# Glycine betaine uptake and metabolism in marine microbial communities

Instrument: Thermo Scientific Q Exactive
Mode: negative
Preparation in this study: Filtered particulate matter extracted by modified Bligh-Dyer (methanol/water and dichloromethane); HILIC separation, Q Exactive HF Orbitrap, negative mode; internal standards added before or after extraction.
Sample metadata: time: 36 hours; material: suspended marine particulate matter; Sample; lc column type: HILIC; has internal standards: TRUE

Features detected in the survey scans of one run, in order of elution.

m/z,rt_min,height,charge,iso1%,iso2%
152.0456,19.71,2.2e5,-,-,-
140.0455,19.71,1.6e5,-,-,-
173.0824,19.71,1.5e5,-,-,-
123.0188,19.71,1.3e5,-,-,-
146.0714,19.71,1.3e5,-,-,-
133.0591,19.71,1.0e5,-,-,-
105.9348,19.72,1.4e5,-,-,-
129.0911,19.74,1.5e5,-,-,-
112.9845,19.74,1.3e5,-,-,-
198.9555,19.76,1.5e5,-,-,-
89.0232,19.77,1.1e5,-,-,-
63.9994,19.79,1.6e5,-,-,-
256.9466,19.80,1.4e5,-,-,-
239.9233,19.80,1.4e5,-,-,-
223.9249,19.80,1.3e5,-,-,-
96.0080,19.82,1.7e5,-,-,-
166.0614,19.82,1.6e5,-,-,-
150.0301,19.82,1.5e5,-,-,-
113.0344,19.82,1.0e5,-,-,-
134.0714,19.82,9.3e4,-,-,-
94.9919,19.84,4.6e5,-,-,-
203.9285,19.84,1.5e5,-,-,-
346.8775,19.84,1.2e5,-,-,-
144.0558,19.88,2.2e5,-,-,-
134.9810,19.88,1.3e5,-,-,-
165.0186,19.93,1.5e5,-,-,-
232.9241,19.96,1.5e5,-,-,-
171.1383,19.96,1.2e5,-,-,-
129.0548,19.96,8.2e4,-,-,-
61.0266,19.98,2.8e5,-,-,-
244.9034,19.98,1.4e5,-,-,-
122.9664,19.98,1.4e5,-,-,-
134.9809,19.98,1.1e5,-,-,-
107.0240,19.99,4.8e5,-,-,-
160.0507,19.99,2.2e5,-,-,-
61.0165,19.99,1.6e5,-,-,-
172.0621,19.99,1.5e5,-,-,-
294.9051,19.99,1.4e5,-,-,-
184.0622,19.99,1.2e5,-,-,-
339.8712,20.01,1.5e5,-,-,-
312.9021,20.04,1.4e5,-,-,-
130.0400,20.06,4.6e5,-,-,-
60.9783,20.06,2.6e5,-,-,-
236.9148,20.06,1.9e5,-,-,-
247.9120,20.06,1.5e5,-,-,-
112.9845,20.06,1.2e5,-,-,-
228.9317,20.06,1.1e5,-,-,-
138.0187,20.06,1.1e5,-,-,-
61.0046,20.07,2.3e5,-,-,-
304.9205,20.07,2.2e5,-,-,-
262.9076,20.07,1.5e5,-,-,-
265.9102,20.09,1.8e5,-,-,-
101.0344,20.09,1.0e5,-,-,-
175.0618,20.10,5.1e5,-,-,-
202.0730,20.10,2.4e5,-,-,-
173.0824,20.10,2.0e5,-,-,-
116.0243,20.10,1.9e5,-,-,-
138.0298,20.10,1.6e5,-,-,-
146.0349,20.10,1.6e5,-,-,-
146.0714,20.10,1.4e5,-,-,-
96.0556,20.10,1.4e5,-,-,-
203.0933,20.10,1.3e5,-,-,-
123.0188,20.10,1.2e5,-,-,-
164.0457,20.10,1.2e5,-,-,-
227.9720,20.12,2.1e5,-,-,-
166.0615,20.12,1.7e5,-,-,-
120.0192,20.12,1.2e5,-,-,-
280.9057,20.13,2.9e5,-,-,-
65.9972,20.15,4.5e5,-,-,-
189.0776,20.15,3.7e5,-,-,-
99.0188,20.15,3.4e5,-,-,-
61.0269,20.15,3.3e5,-,-,-
111.0188,20.15,3.0e5,-,-,-
149.0459,20.15,2.7e5,-,-,-
173.0460,20.15,2.5e5,-,-,-
139.0501,20.15,2.5e5,-,-,-
90.0086,20.15,2.3e5,-,-,-
150.0299,20.15,2.3e5,-,-,-
73.0283,20.15,2.2e5,-,-,-
140.0456,20.15,2.1e5,-,-,-
161.0460,20.15,2.1e5,-,-,-
152.0456,20.15,2.1e5,-,-,-
134.0713,20.15,1.8e5,-,-,-
96.0079,20.15,1.7e5,-,-,-
113.0345,20.15,1.7e5,-,-,-
84.0079,20.15,1.6e5,-,-,-
123.9010,20.15,1.6e5,-,-,-
84.0191,20.15,1.5e5,-,-,-
190.0730,20.15,1.5e5,-,-,-
94.0286,20.15,1.5e5,-,-,-
134.9808,20.15,1.4e5,-,-,-
100.0393,20.18,1.4e5,-,-,-
117.0183,20.20,1.8e5,-,-,-
285.9066,20.20,1.4e5,-,-,-
180.9574,20.21,5.5e5,-,-,-
60.9566,20.21,3.4e5,-,-,-
256.9110,20.21,2.5e5,-,-,-
227.9672,20.21,2.4e5,-,-,-
268.9187,20.21,2.0e5,-,-,-
206.9521,20.21,1.6e5,-,-,-
346.8776,20.23,1.6e5,-,-,-
259.9197,20.23,1.5e5,-,-,-
114.9351,20.23,1.5e5,-,-,-
342.8793,20.23,1.1e5,-,-,-
128.0342,20.23,9.1e4,-,-,-
133.9840,20.25,1.2e5,-,-,-
293.1759,20.25,8.9e4,-,-,-
289.8971,20.26,1.8e5,-,-,-
245.9138,20.28,1.7e5,-,-,-
101.0232,20.28,1.5e5,-,-,-
72.0079,20.28,1.4e5,-,-,-
171.1383,20.29,1.2e5,-,-,-
166.9566,20.29,9.9e4,-,-,-
266.9094,20.31,1.3e5,-,-,-
157.0115,20.34,1.3e5,-,-,-
100.0029,20.36,1.1e5,-,-,-
112.9845,20.36,1.0e5,-,-,-
60.9736,20.37,1.5e5,-,-,-
147.0190,20.39,9.3e4,-,-,-
60.8696,20.40,6.1e5,-,-,-
244.9036,20.40,1.4e5,-,-,-
120.0192,20.40,1.2e5,-,-,-
328.8793,20.42,1.0e5,-,-,-
82.0286,20.43,5.7e5,-,-,-
61.0033,20.43,3.4e5,-,-,-
119.0240,20.43,3.0e5,-,-,-
111.0187,20.43,2.0e5,-,-,-
146.0715,20.43,1.8e5,-,-,-
190.0729,20.43,1.8e5,-,-,-
172.0622,20.43,1.7e5,-,-,-
110.0430,20.43,1.6e5,-,-,-
150.0300,20.43,1.4e5,-,-,-
152.0457,20.43,1.4e5,-,-,-
60.9784,20.45,2.2e5,-,-,-
60.9669,20.45,1.4e5,-,-,-
268.9187,20.45,1.4e5,-,-,-
269.9176,20.45,1.0e5,-,-,-
133.9841,20.47,1.3e5,-,-,-
130.0400,20.48,5.8e5,-,-,-
131.0353,20.48,5.6e5,-,-,-
162.0665,20.48,4.0e5,-,-,-
65.9972,20.48,2.4e5,-,-,-
161.0460,20.48,2.2e5,-,-,-
116.0243,20.48,2.1e5,-,-,-
202.0731,20.48,2.0e5,-,-,-
216.0888,20.48,1.8e5,-,-,-
94.0286,20.48,1.3e5,-,-,-
165.0185,20.48,1.2e5,-,-,-
108.0555,20.48,1.0e5,-,-,-
87.0188,20.50,1.7e5,-,-,-
118.0078,20.50,1.0e5,-,-,-
72.0079,20.53,1.5e5,-,-,-
127.0501,20.53,1.1e5,-,-,-
61.0270,20.54,2.8e5,-,-,-
123.9010,20.54,1.2e5,-,-,-
108.0385,20.54,1.0e5,-,-,-
166.0615,20.56,1.6e5,-,-,-
330.8717,20.56,1.2e5,-,-,-
248.9222,20.58,1.9e5,-,-,-
171.1383,20.58,1.0e5,-,-,-
61.0100,20.59,1.5e5,-,-,-
88.0392,20.59,9.0e4,-,-,-
105.9347,20.61,1.1e5,-,-,-
246.9299,20.62,4.3e5,-,-,-
227.9708,20.62,1.8e5,-,-,-
108.0191,20.64,4.0e5,-,-,-
115.0753,20.64,3.0e5,-,-,-
138.0299,20.64,1.2e5,-,-,-
165.0774,20.64,1.2e5,-,-,-
121.0509,20.65,6.2e5,-,-,-
150.0664,20.65,6.1e5,-,-,-
175.0619,20.65,5.6e5,-,-,-
110.0348,20.65,5.2e5,-,-,-
159.0668,20.65,5.2e5,-,-,-
95.0239,20.65,5.2e5,-,-,-
133.0509,20.65,5.0e5,-,-,-
171.0668,20.65,4.8e5,-,-,-
121.0396,20.65,4.6e5,-,-,-
97.0396,20.65,4.5e5,-,-,-
147.0667,20.65,4.3e5,-,-,-
162.0664,20.65,4.3e5,-,-,-
125.0345,20.65,4.3e5,-,-,-
149.0459,20.65,4.2e5,-,-,-
124.0505,20.65,4.1e5,-,-,-
82.0398,20.65,3.9e5,-,-,-
164.0457,20.65,3.8e5,-,-,-
160.0508,20.65,3.6e5,-,-,-
137.0347,20.65,3.6e5,-,-,-
93.0082,20.65,3.5e5,-,-,-
186.0780,20.65,3.5e5,-,-,-
202.0730,20.65,3.4e5,-,-,-
161.0460,20.65,3.0e5,-,-,-
187.0619,20.65,2.9e5,-,-,-
198.0781,20.65,2.8e5,-,-,-
140.0456,20.65,2.8e5,-,-,-
166.0614,20.65,2.5e5,-,-,-
179.0566,20.65,2.5e5,-,-,-
190.0728,20.65,2.4e5,-,-,-
173.0461,20.65,2.1e5,-,-,-
173.0824,20.65,2.1e5,-,-,-
